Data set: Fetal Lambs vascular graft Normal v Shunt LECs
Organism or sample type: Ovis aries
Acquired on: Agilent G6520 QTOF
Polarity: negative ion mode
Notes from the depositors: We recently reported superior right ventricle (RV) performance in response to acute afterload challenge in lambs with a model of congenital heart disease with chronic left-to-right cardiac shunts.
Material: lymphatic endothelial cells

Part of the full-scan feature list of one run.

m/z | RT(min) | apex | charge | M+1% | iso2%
412.823 | 12.52 | 1.0e3 | - | - | -
420.844 | 12.52 | 8.0e2 | - | - | -
256.903 | 12.55 | 1.0e3 | - | - | -
294.901 | 12.55 | 8.9e2 | - | - | -
691.979 | 12.55 | 8.1e2 | - | - | -
263.033 | 12.57 | 1.3e3 | - | - | -
199.168 | 12.57 | 1.2e3 | - | - | -
396.835 | 12.57 | 1.0e3 | - | - | -
162.980 | 12.59 | 1.2e3 | - | - | -
180.860 | 12.59 | 1.1e3 | - | - | -
264.927 | 12.60 | 1.1e3 | - | - | -
410.830 | 12.62 | 1.3e3 | - | - | -
173.957 | 12.64 | 1.1e3 | - | - | -
156.951 | 12.64 | 8.3e2 | - | - | -
202.991 | 12.65 | 1.1e3 | - | - | -
177.038 | 12.65 | 8.9e2 | - | - | -
115.076 | 12.67 | 1.2e3 | - | - | -
780.027 | 12.67 | 1.1e3 | - | - | -
422.846 | 12.67 | 8.4e2 | - | - | -
228.935 | 12.69 | 1.1e3 | - | - | -
247.058 | 12.69 | 8.3e2 | - | - | -
194.903 | 12.70 | 9.4e2 | - | - | -
176.991 | 12.72 | 1.5e3 | - | - | -
247.052 | 12.72 | 8.7e2 | - | - | -
134.979 | 12.74 | 9.3e2 | - | - | -
135.971 | 12.75 | 1.1e3 | - | - | -
969.005 | 12.75 | 1.0e3 | - | - | -
202.987 | 12.77 | 9.4e2 | - | - | -
265.149 | 12.79 | 9.7e2 | - | - | -
256.236 | 12.82 | 1.3e3 | - | - | -
422.847 | 12.84 | 9.3e2 | - | - | -
252.902 | 12.85 | 1.1e3 | - | - | -
254.897 | 12.87 | 1.3e3 | - | - | -
235.180 | 12.90 | 9.0e2 | - | - | -
138.944 | 12.90 | 8.3e2 | - | - | -
400.794 | 12.92 | 1.2e3 | - | - | -
420.851 | 12.92 | 8.9e2 | - | - | -
162.982 | 12.94 | 9.6e2 | - | - | -
202.992 | 12.94 | 9.2e2 | - | - | -
408.837 | 12.94 | 8.3e2 | - | - | -
201.025 | 12.97 | 1.3e3 | - | - | -
170.832 | 12.97 | 1.1e3 | - | - | -
284.266 | 12.97 | 9.3e2 | - | - | -
129.092 | 12.97 | 8.5e2 | - | - | -
182.860 | 13.00 | 8.9e2 | - | - | -
402.788 | 13.04 | 8.3e2 | - | - | -
400.799 | 13.07 | 1.1e3 | - | - | -
1040.043 | 13.10 | 1.4e3 | - | - | -
408.837 | 13.10 | 1.1e3 | - | - | -
265.149 | 13.12 | 8.5e2 | - | - | -
311.167 | 13.12 | 8.0e2 | - | - | -
394.846 | 13.15 | 8.0e2 | - | - | -
254.901 | 13.17 | 1.3e3 | - | - | -
422.842 | 13.19 | 8.7e2 | - | - | -
325.183 | 13.19 | 8.5e2 | - | - | -
807.991 | 13.22 | 1.2e3 | - | - | -
402.792 | 13.22 | 9.5e2 | - | - | -
177.040 | 13.22 | 8.3e2 | - | - | -
194.931 | 13.24 | 8.2e2 | - | - | -
162.983 | 13.32 | 8.9e2 | - | - | -
396.835 | 13.34 | 1.0e3 | - | - | -
202.991 | 13.34 | 9.0e2 | - | - | -
204.914 | 13.34 | 8.2e2 | - | - | -
424.837 | 13.35 | 8.9e2 | - | - | -
400.794 | 13.37 | 1.1e3 | - | - | -
172.830 | 13.37 | 8.7e2 | - | - | -
256.236 | 13.39 | 1.3e3 | - | - | -
177.038 | 13.39 | 8.6e2 | - | - | -
176.044 | 13.42 | 1.2e3 | - | - | -
258.918 | 13.42 | 9.1e2 | - | - | -
252.903 | 13.44 | 1.1e3 | - | - | -
256.898 | 13.44 | 1.1e3 | - | - | -
162.982 | 13.45 | 8.6e2 | - | - | -
121.030 | 13.47 | 1.3e3 | - | - | -
176.994 | 13.47 | 1.0e3 | - | - | -
956.976 | 13.49 | 1.1e3 | - | - | -
262.931 | 13.50 | 8.8e2 | - | - | -
420.854 | 13.50 | 8.2e2 | - | - | -
433.295 | 13.52 | 1.3e3 | - | - | -
908.052 | 13.52 | 1.3e3 | 1 | 25 | -
174.957 | 13.52 | 9.4e2 | - | - | -
408.840 | 13.52 | 9.0e2 | - | - | -
185.152 | 13.52 | 8.4e2 | - | - | -
414.814 | 13.54 | 9.1e2 | - | - | -
227.201 | 13.55 | 1.3e3 | - | - | -
168.835 | 13.59 | 9.0e2 | - | - | -
412.816 | 13.60 | 1.3e3 | - | - | -
202.989 | 13.62 | 1.0e3 | - | - | -
414.812 | 13.62 | 1.0e3 | - | - | -
199.170 | 13.65 | 1.2e3 | - | - | -
412.825 | 13.67 | 9.8e2 | - | - | -
408.833 | 13.67 | 9.4e2 | - | - | -
284.267 | 13.70 | 9.9e2 | - | - | -
138.019 | 13.70 | 9.1e2 | - | - | -
252.904 | 13.72 | 9.7e2 | - | - | -
199.171 | 13.72 | 9.4e2 | - | - | -
420.851 | 13.72 | 8.1e2 | - | - | -
394.844 | 13.74 | 9.6e2 | - | - | -
129.091 | 13.77 | 9.6e2 | - | - | -
264.927 | 13.77 | 9.2e2 | - | - | -
256.238 | 13.79 | 1.1e3 | - | - | -
252.901 | 13.80 | 1.2e3 | - | - | -
194.986 | 13.80 | 1.0e3 | - | - | -
165.011 | 13.80 | 8.9e2 | - | - | -
138.939 | 13.80 | 8.8e2 | - | - | -
258.916 | 13.85 | 1.0e3 | - | - | -
422.840 | 13.85 | 1.0e3 | - | - | -
199.170 | 13.85 | 9.7e2 | - | - | -
1040.037 | 13.87 | 1.5e3 | - | - | -
156.946 | 13.87 | 8.9e2 | - | - | -
396.835 | 13.89 | 8.4e2 | - | - | -
174.957 | 13.92 | 1.4e3 | - | - | -
282.251 | 13.92 | 1.3e3 | - | - | -
155.947 | 13.92 | 1.1e3 | - | - | -
352.854 | 13.92 | 8.1e2 | - | - | -
410.832 | 13.94 | 1.1e3 | - | - | -
121.031 | 13.95 | 1.2e3 | - | - | -
1031.013 | 13.97 | 9.3e2 | - | - | -
292.891 | 13.99 | 1.4e3 | - | - | -
172.832 | 13.99 | 9.4e2 | - | - | -
180.859 | 14.02 | 9.0e2 | - | - | -
138.941 | 14.04 | 1.1e3 | - | - | -
424.833 | 14.04 | 9.7e2 | - | - | -
968.999 | 14.04 | 8.2e2 | - | - | -
173.958 | 14.07 | 1.1e3 | - | - | -
234.921 | 14.07 | 9.8e2 | - | - | -
408.843 | 14.07 | 8.8e2 | - | - | -
116.928 | 14.10 | 9.6e2 | - | - | -
256.235 | 14.12 | 1.5e3 | - | - | -
176.045 | 14.12 | 1.4e3 | - | - | -
310.902 | 14.12 | 8.1e2 | - | - | -
252.902 | 14.14 | 1.1e3 | - | - | -
256.897 | 14.14 | 1.0e3 | - | - | -
165.012 | 14.15 | 9.5e2 | - | - | -
691.981 | 14.15 | 8.7e2 | - | - | -
410.836 | 14.20 | 1.1e3 | - | - | -
165.017 | 14.24 | 9.7e2 | - | - | -
258.918 | 14.25 | 1.3e3 | - | - | -
199.169 | 14.25 | 1.3e3 | - | - | -
233.041 | 14.25 | 8.2e2 | - | - | -
233.923 | 14.27 | 9.7e2 | - | - | -
422.846 | 14.27 | 8.4e2 | - | - | -
170.832 | 14.29 | 1.1e3 | - | - | -
272.884 | 14.29 | 9.6e2 | - | - | -
300.995 | 14.30 | 8.6e2 | - | - | -
176.994 | 14.37 | 1.1e3 | - | - | -
235.182 | 14.37 | 8.6e2 | - | - | -
311.170 | 14.39 | 8.9e2 | - | - | -
807.991 | 14.42 | 1.2e3 | - | - | -
424.838 | 14.42 | 1.2e3 | - | - | -
412.827 | 14.44 | 1.0e3 | - | - | -
325.183 | 14.44 | 9.8e2 | - | - | -
400.791 | 14.45 | 9.2e2 | - | - | -
581.368 | 14.47 | 9.8e2 | - | - | -
170.833 | 14.49 | 1.3e3 | - | - | -
256.897 | 14.50 | 1.2e3 | - | - | -
284.269 | 14.50 | 8.3e2 | - | - | -
311.165 | 14.52 | 9.7e2 | - | - | -
156.947 | 14.54 | 8.0e2 | - | - | -
882.997 | 14.55 | 8.2e2 | - | - | -
180.861 | 14.59 | 8.6e2 | - | - | -
908.051 | 14.60 | 1.3e3 | 1 | 29 | -
396.841 | 14.60 | 1.0e3 | - | - | -
420.849 | 14.60 | 8.8e2 | - | - | -
310.903 | 14.60 | 8.8e2 | - | - | -
116.954 | 14.62 | 9.6e2 | - | - | -
178.864 | 14.62 | 8.3e2 | - | - | -
173.957 | 14.64 | 1.1e3 | - | - | -
138.020 | 14.64 | 9.1e2 | - | - | -
410.836 | 14.65 | 1.1e3 | - | - | -
310.899 | 14.65 | 1.0e3 | - | - | -
172.829 | 14.65 | 9.2e2 | - | - | -
198.957 | 14.65 | 8.8e2 | - | - | -
780.027 | 14.67 | 1.3e3 | - | - | -
300.989 | 14.67 | 8.3e2 | - | - | -
311.171 | 14.69 | 8.7e2 | - | - | -
473.264 | 14.69 | 8.1e2 | - | - | -
272.883 | 14.70 | 1.5e3 | - | - | -
908.058 | 14.74 | 1.2e3 | - | - | -
227.201 | 14.74 | 1.2e3 | - | - | -
208.935 | 14.74 | 8.6e2 | - | - | -
407.281 | 14.74 | 8.4e2 | - | - | -
256.236 | 14.75 | 1.4e3 | - | - | -
286.912 | 14.75 | 1.2e3 | - | - | -
115.075 | 14.77 | 9.2e2 | - | - | -
300.994 | 14.79 | 9.5e2 | - | - | -
396.220 | 14.80 | 1.0e3 | - | - | -
233.924 | 14.80 | 9.5e2 | - | - | -
325.182 | 14.82 | 1.2e3 | - | - | -
424.840 | 14.82 | 9.7e2 | - | - | -
310.898 | 14.84 | 9.1e2 | - | - | -
407.279 | 14.84 | 9.1e2 | - | - | -
282.251 | 14.87 | 1.3e3 | - | - | -
208.933 | 14.87 | 9.8e2 | - | - | -
121.030 | 14.92 | 1.3e3 | - | - | -
396.850 | 14.95 | 1.2e3 | - | - | -
1031.006 | 14.97 | 8.1e2 | - | - | -
325.187 | 14.99 | 8.8e2 | - | - | -
155.947 | 14.99 | 8.4e2 | - | - | -
243.967 | 15.00 | 9.0e2 | - | - | -
336.893 | 15.00 | 8.5e2 | - | - | -
209.006 | 15.04 | 9.2e2 | - | - | -
956.974 | 15.07 | 1.5e3 | - | - | -
208.934 | 15.07 | 9.7e2 | - | - | -
396.215 | 15.07 | 9.0e2 | 1 | 40 | -
254.899 | 15.09 | 1.6e3 | - | - | -
408.852 | 15.10 | 1.1e3 | - | - | -
436.861 | 15.12 | 8.7e2 | - | - | -
236.006 | 15.14 | 8.5e2 | - | - | -
311.169 | 15.15 | 1.0e3 | - | - | -
310.901 | 15.17 | 1.1e3 | - | - | -
174.956 | 15.17 | 9.7e2 | - | - | -
195.909 | 15.17 | 8.3e2 | - | - | -
1176.235 | 15.20 | 8.4e2 | 1 | 53 | -
286.911 | 15.22 | 1.4e3 | - | - | -
410.847 | 15.22 | 1.1e3 | - | - | -
236.009 | 15.22 | 8.7e2 | - | - | -
168.834 | 15.22 | 8.6e2 | - | - | -
867.004 | 15.22 | 8.3e2 | - | - | -
252.902 | 15.24 | 1.4e3 | - | - | -
997.009 | 15.24 | 8.3e2 | - | - | -
176.044 | 15.25 | 1.3e3 | - | - | -
305.217 | 15.25 | 9.0e2 | - | - | -
280.239 | 15.25 | 8.2e2 | - | - | -
284.268 | 15.27 | 1.1e3 | - | - | -
969.002 | 15.27 | 9.0e2 | - | - | -
192.889 | 15.27 | 8.4e2 | - | - | -
282.251 | 15.30 | 1.6e3 | - | - | -
1031.981 | 15.30 | 1.5e3 | - | - | -
325.182 | 15.30 | 1.2e3 | - | - | -
300.991 | 15.30 | 1.1e3 | - | - | -
196.892 | 15.32 | 1.0e3 | - | - | -
194.987 | 15.32 | 9.5e2 | - | - | -
388.964 | 15.32 | 8.4e2 | - | - | -
180.862 | 15.32 | 8.3e2 | - | - | -
1031.018 | 15.32 | 8.1e2 | - | - | -
908.050 | 15.34 | 1.5e3 | - | - | -
445.230 | 15.34 | 8.3e2 | - | - | -
438.850 | 15.34 | 8.0e2 | - | - | -
173.959 | 15.35 | 1.3e3 | - | - | -
426.832 | 15.35 | 1.0e3 | - | - | -
350.856 | 15.37 | 1.2e3 | - | - | -
199.171 | 15.37 | 1.1e3 | - | - | -
410.841 | 15.37 | 1.1e3 | - | - | -
581.365 | 15.37 | 8.3e2 | - | - | -
256.236 | 15.39 | 1.6e3 | - | - | -
412.826 | 15.39 | 1.4e3 | - | - | -
691.975 | 15.39 | 1.2e3 | - | - | -
208.932 | 15.39 | 9.8e2 | - | - | -
338.967 | 15.39 | 9.3e2 | - | - | -
222.019 | 15.39 | 9.2e2 | - | - | -
1015.992 | 15.39 | 8.2e2 | - | - | -
436.864 | 15.42 | 9.2e2 | - | - | -
398.834 | 15.42 | 9.0e2 | - | - | -
256.898 | 15.44 | 1.1e3 | - | - | -
276.944 | 15.44 | 9.4e2 | - | - | -
208.935 | 15.44 | 8.0e2 | - | - | -
352.855 | 15.45 | 1.2e3 | - | - | -
408.858 | 15.47 | 1.2e3 | - | - | -
311.169 | 15.47 | 1.0e3 | - | - | -
352.852 | 15.49 | 1.1e3 | - | - | -
116.928 | 15.49 | 9.7e2 | - | - | -
199.169 | 15.50 | 9.9e2 | - | - | -
233.041 | 15.50 | 8.8e2 | - | - | -
201.024 | 15.52 | 1.5e3 | - | - | -
115.077 | 15.52 | 9.6e2 | - | - | -
192.891 | 15.52 | 8.3e2 | - | - | -
474.841 | 15.54 | 1.3e3 | - | - | -
414.823 | 15.54 | 9.4e2 | - | - | -
424.838 | 15.55 | 1.2e3 | - | - | -
412.832 | 15.55 | 1.1e3 | - | - | -
978.976 | 15.55 | 8.8e2 | - | - | -
138.019 | 15.55 | 8.1e2 | - | - | -
116.959 | 15.57 | 1.2e3 | - | - | -
288.970 | 15.57 | 8.9e2 | - | - | -
319.231 | 15.57 | 8.2e2 | - | - | -
195.906 | 15.59 | 8.8e2 | - | - | -
274.881 | 15.59 | 8.4e2 | - | - | -
233.045 | 15.59 | 8.3e2 | - | - | -
420.854 | 15.59 | 8.1e2 | - | - | -
336.898 | 15.60 | 1.3e3 | - | - | -
176.900 | 15.60 | 1.1e3 | - | - | -
325.178 | 15.62 | 1.6e3 | - | - | -
396.218 | 15.62 | 1.2e3 | - | - | -
227.201 | 15.62 | 1.2e3 | - | - | -
223.023 | 15.62 | 1.1e3 | - | - | -
209.005 | 15.62 | 9.6e2 | - | - | -
997.023 | 15.62 | 9.2e2 | - | - | -
178.863 | 15.62 | 9.0e2 | - | - | -
122.982 | 15.70 | 1.3e3 | - | - | -
195.926 | 15.72 | 1.0e3 | - | - | -
410.845 | 15.79 | 9.5e2 | - | - | -
780.025 | 15.80 | 1.3e3 | - | - | -
130.992 | 15.80 | 8.3e2 | - | - | -
138.940 | 15.80 | 8.2e2 | - | - | -
424.840 | 15.82 | 1.1e3 | - | - | -
233.045 | 15.82 | 9.5e2 | - | - | -
216.922 | 15.82 | 9.1e2 | - | - | -
201.112 | 15.82 | 8.6e2 | - | - | -
310.900 | 15.82 | 8.6e2 | - | - | -
352.856 | 15.84 | 1.1e3 | - | - | -
209.007 | 15.84 | 9.7e2 | - | - | -
408.857 | 15.84 | 8.9e2 | - | - | -
406.863 | 15.84 | 8.2e2 | - | - | -
420.858 | 15.84 | 8.1e2 | - | - | -
352.852 | 15.85 | 1.1e3 | - | - | -
138.869 | 15.87 | 8.7e2 | - | - | -
256.235 | 15.90 | 1.3e3 | - | - | -
396.859 | 15.92 | 1.4e3 | - | - | -
436.856 | 15.92 | 1.2e3 | - | - | -
336.897 | 15.94 | 1.2e3 | - | - | -
176.045 | 15.94 | 1.2e3 | - | - | -
412.828 | 15.94 | 1.0e3 | - | - | -
474.843 | 15.95 | 1.4e3 | - | - | -
867.006 | 15.95 | 8.1e2 | - | - | -
691.981 | 15.97 | 1.0e3 | - | - | -
168.980 | 15.97 | 8.8e2 | - | - | -
173.957 | 15.99 | 1.1e3 | - | - | -
412.838 | 16.00 | 1.1e3 | - | - | -
223.021 | 16.00 | 9.9e2 | - | - | -
1031.981 | 16.02 | 1.3e3 | - | - | -
252.902 | 16.02 | 9.7e2 | - | - | -
227.203 | 16.02 | 8.4e2 | - | - | -
1031.014 | 16.02 | 8.3e2 | - | - | -
706.995 | 16.04 | 1.5e3 | - | - | -
139.006 | 16.04 | 1.4e3 | - | - | -
138.970 | 16.04 | 1.3e3 | - | - | -
780.032 | 16.04 | 1.1e3 | - | - | -
438.852 | 16.04 | 9.7e2 | - | - | -
276.945 | 16.04 | 9.1e2 | - | - | -
201.025 | 16.05 | 1.4e3 | - | - | -
209.006 | 16.05 | 8.8e2 | - | - | -
256.900 | 16.05 | 8.6e2 | - | - | -
155.948 | 16.05 | 8.4e2 | - | - | -
422.851 | 16.05 | 8.2e2 | - | - | -
396.856 | 16.07 | 1.4e3 | - | - | -
311.169 | 16.07 | 9.6e2 | - | - | -
410.846 | 16.09 | 1.3e3 | - | - | -
235.182 | 16.09 | 8.4e2 | - | - | -
74.023 | 16.10 | 9.9e2 | - | - | -
422.841 | 16.12 | 1.1e3 | - | - | -
438.858 | 16.12 | 9.4e2 | - | - | -
198.961 | 16.12 | 8.5e2 | - | - | -
288.979 | 16.14 | 8.8e2 | - | - | -
272.885 | 16.15 | 1.5e3 | - | - | -
428.980 | 16.15 | 1.3e3 | - | - | -
269.014 | 16.15 | 9.2e2 | - | - | -
170.832 | 16.17 | 1.1e3 | - | - | -
193.983 | 16.19 | 1.5e3 | - | - | -
172.000 | 16.19 | 1.1e3 | - | - | -
553.073 | 16.19 | 8.6e2 | - | - | -
434.863 | 16.20 | 8.8e2 | - | - | -
300.992 | 16.22 | 9.9e2 | - | - | -
434.869 | 16.22 | 9.0e2 | - | - | -
141.010 | 16.24 | 1.4e3 | - | - | -
438.853 | 16.24 | 9.9e2 | - | - | -
203.011 | 16.24 | 9.2e2 | - | - | -
330.895 | 16.25 | 1.1e3 | - | - | -
280.236 | 16.25 | 8.2e2 | - | - | -
276.944 | 16.25 | 8.2e2 | - | - | -
203.008 | 16.27 | 8.6e2 | - | - | -
199.169 | 16.29 | 1.2e3 | - | - | -
192.880 | 16.29 | 1.1e3 | - | - | -
807.983 | 16.29 | 1.0e3 | - | - | -
264.929 | 16.29 | 8.2e2 | - | - | -
256.897 | 16.30 | 1.2e3 | - | - | -
416.268 | 16.30 | 8.7e2 | - | - | -
272.881 | 16.32 | 1.2e3 | - | - | -
426.873 | 16.32 | 1.0e3 | - | - | -
207.134 | 16.32 | 8.0e2 | - | - | -
198.956 | 16.34 | 1.5e3 | - | - | -
444.901 | 16.34 | 1.2e3 | - | - | -
134.875 | 16.34 | 1.1e3 | - | - | -
287.952 | 16.34 | 1.1e3 | - | - | -
284.267 | 16.34 | 1.1e3 | - | - | -
1033.985 | 16.34 | 8.9e2 | - | - | -
474.845 | 16.35 | 9.2e2 | - | - | -
412.829 | 16.37 | 1.2e3 | - | - | -
408.855 | 16.37 | 1.1e3 | - | - | -
422.843 | 16.37 | 9.8e2 | - | - | -
436.859 | 16.39 | 9.9e2 | - | - | -
227.201 | 16.40 | 1.1e3 | - | - | -
276.949 | 16.40 | 9.1e2 | - | - | -
292.891 | 16.40 | 8.5e2 | - | - | -
178.976 | 16.42 | 9.1e2 | - | - | -
300.989 | 16.44 | 1.0e3 | - | - | -
236.006 | 16.44 | 8.5e2 | - | - | -
424.836 | 16.49 | 1.3e3 | - | - | -
209.005 | 16.49 | 1.0e3 | - | - | -
138.017 | 16.49 | 8.9e2 | - | - | -
473.268 | 16.49 | 8.3e2 | - | - | -
323.017 | 16.50 | 1.0e3 | - | - | -
254.898 | 16.52 | 1.3e3 | - | - | -
276.946 | 16.54 | 9.4e2 | - | - | -
284.265 | 16.54 | 8.9e2 | - | - | -
434.866 | 16.54 | 8.9e2 | - | - | -
361.072 | 16.55 | 1.0e3 | - | - | -
227.198 | 16.55 | 8.6e2 | - | - | -
78.044 | 16.55 | 8.2e2 | - | - | -
196.874 | 16.59 | 1.1e3 | - | - | -
